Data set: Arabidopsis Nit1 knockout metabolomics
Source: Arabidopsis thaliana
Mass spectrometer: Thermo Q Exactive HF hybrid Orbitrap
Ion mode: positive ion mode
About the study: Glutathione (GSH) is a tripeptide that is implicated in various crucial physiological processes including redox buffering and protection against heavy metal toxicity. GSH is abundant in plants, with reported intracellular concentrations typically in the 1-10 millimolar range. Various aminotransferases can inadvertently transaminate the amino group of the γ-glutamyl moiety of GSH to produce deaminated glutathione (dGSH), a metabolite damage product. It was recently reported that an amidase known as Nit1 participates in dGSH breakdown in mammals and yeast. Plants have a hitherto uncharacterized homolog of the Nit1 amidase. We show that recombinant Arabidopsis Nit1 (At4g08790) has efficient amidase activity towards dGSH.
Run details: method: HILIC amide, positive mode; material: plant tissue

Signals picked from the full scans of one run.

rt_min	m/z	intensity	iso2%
1.98	137.0599	2.1e6	-
1.98	109.0456	1.8e6	-
1.98	92.0370	1.4e6	-
1.98	316.1393	1.4e6	-
1.98	419.1553	1.3e6	-
1.99	128.0707	1.2e6	-
2.01	133.1013	6.5e6	-
2.01	155.0704	4.5e6	-
2.01	388.2335	1.7e6	-
2.01	123.0442	1.4e6	-
2.01	225.0758	1.4e6	-
2.01	105.0337	1.3e6	-
2.01	95.0493	1.2e6	-
2.02	127.1230	1.3e6	-
2.03	179.0739	2.8e6	5
2.03	161.0632	2.5e6	-
2.03	130.0500	1.7e6	-
2.04	127.1231	3.1e6	-
2.04	146.0603	4.1e6	-
2.04	207.0768	3.4e6	-
2.04	107.0856	1.3e6	-
2.06	392.0747	5.8e6	7
2.06	369.1913	5.0e6	-
2.06	88.0758	3.7e6	-
2.06	107.0857	2.4e6	-
2.06	174.0552	1.6e6	-
2.06	205.1226	1.4e6	22
2.06	402.1766	1.4e6	-
2.06	423.1420	1.4e6	6
2.06	183.0655	1.2e6	-
2.06	209.0811	1.0e6	-
2.07	130.1592	2.6e6	-
2.07	376.1008	2.4e6	-
2.08	165.1276	8.1e6	-
2.08	302.1601	6.6e6	-
2.08	189.1276	5.8e6	-
2.08	183.1382	4.5e6	-
2.08	147.1170	3.2e6	-
2.08	149.0963	2.8e6	-
2.08	123.0806	2.4e6	-
